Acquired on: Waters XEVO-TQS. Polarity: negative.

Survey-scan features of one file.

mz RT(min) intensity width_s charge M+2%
58.945 6.76 1.1e7 14 - -
136.435 6.76 9.5e6 16 - -
137.204 6.76 6.2e6 14 - -
137.268 6.76 4.9e6 35 - -
182.542 6.76 2.5e6 14 - -
245.232 6.76 2.4e6 37 - -
59.265 6.80 1.2e7 14 - -
133.233 6.80 1.1e7 14 - -
59.201 6.80 1.1e7 16 - -
156.351 6.80 4.7e6 14 - -
59.393 6.80 3.5e6 8 - -
324.438 6.80 3.3e6 31 - -
179.404 6.80 3.3e6 8 - -
61.699 6.80 3.1e6 37 - -
312.593 6.80 3.0e6 14 - -
222.180 6.80 3.0e6 24 - -
62.083 6.80 2.8e6 10 - -
62.211 6.80 2.4e6 18 - -
58.497 6.83 8.1e6 20 - -
135.346 6.83 7.7e6 16 - -
59.329 6.83 6.8e6 14 - -
61.635 6.83 4.1e6 14 - -
183.246 6.83 3.8e6 57 - -
316.563 6.83 3.6e6 12 - -
221.604 6.83 3.6e6 18 - -
61.827 6.83 2.9e6 12 - -
61.891 6.83 2.9e6 10 - -
147.322 6.83 2.3e6 16 - -
181.389 6.83 1.8e6 8 - -
136.371 6.87 1.1e7 12 - -
135.282 6.87 1.1e7 18 - -
58.625 6.87 9.4e6 14 - -
340.894 6.87 9.1e6 10 - -
340.958 6.87 8.9e6 8 - -
156.287 6.87 8.6e6 14 - -
58.561 6.87 8.4e6 16 - -
341.278 6.87 8.4e6 10 - -
338.525 6.87 7.4e6 6 - -
341.406 6.87 6.3e6 8 - -
133.361 6.87 5.0e6 8 - -
245.168 6.87 3.5e6 39 - -
183.182 6.87 3.3e6 57 - -
222.116 6.87 2.9e6 24 - -
213.407 6.87 2.7e6 29 - -
341.214 6.90 9.8e6 10 - -
341.086 6.90 9.1e6 8 - -
341.150 6.90 8.3e6 8 - -
341.342 6.90 6.8e6 10 - -
341.022 6.90 6.2e6 12 - -
312.529 6.90 3.5e6 10 - -
236.651 6.90 2.8e6 22 - -
182.734 6.90 2.7e6 71 - -
221.411 6.90 2.5e6 33 - -
236.459 6.90 2.3e6 14 - -
338.589 6.97 8.2e6 14 - -
247.153 6.97 4.0e6 20 - -
250.162 7.00 4.6e6 29 - -
249.394 7.00 3.4e6 37 - -
249.010 7.04 2.6e6 33 - -
248.818 7.07 2.6e6 14 - -
236.523 7.10 2.6e6 14 - -
236.587 7.10 2.2e6 24 - -
137.011 7.14 9.1e6 18 - -
137.204 7.14 7.8e6 14 - -
156.351 7.14 5.4e6 10 - -
133.361 7.14 4.8e6 12 - -
225.446 7.14 3.9e6 31 - -
297.610 7.14 3.7e6 12 - -
225.766 7.14 3.2e6 29 - -
316.755 7.14 2.6e6 22 - -
313.553 7.14 2.6e6 12 - -
255.093 7.14 2.1e6 20 - -
253.940 7.14 2.0e6 14 - -
135.282 7.17 1.2e7 14 - -
156.287 7.17 9.0e6 14 - -
133.297 7.17 8.2e6 14 - -
213.279 7.17 3.8e6 37 - -
245.104 7.17 3.5e6 29 - -
248.498 7.17 3.2e6 12 - -
313.105 7.17 3.0e6 31 - -
156.415 7.17 2.7e6 8 - -
61.571 7.17 2.3e6 12 - -
222.180 7.17 2.2e6 10 - -
58.945 7.21 1.2e7 14 - -
58.689 7.21 1.0e7 14 - -
59.073 7.21 8.9e6 14 - -
58.881 7.21 8.8e6 16 - -
59.265 7.21 8.6e6 14 - -
59.137 7.21 8.6e6 18 - -
58.625 7.21 8.0e6 14 - -
58.561 7.21 8.0e6 20 - -
61.827 7.21 4.1e6 10 - -
62.019 7.21 3.5e6 16 - -
297.546 7.21 3.4e6 18 - -
225.574 7.21 2.8e6 57 - -
182.478 7.21 2.8e6 18 - -
327.192 7.21 2.8e6 16 - -
156.223 7.24 1.2e7 16 - -
58.817 7.24 9.8e6 18 - -
58.753 7.24 9.6e6 14 - -
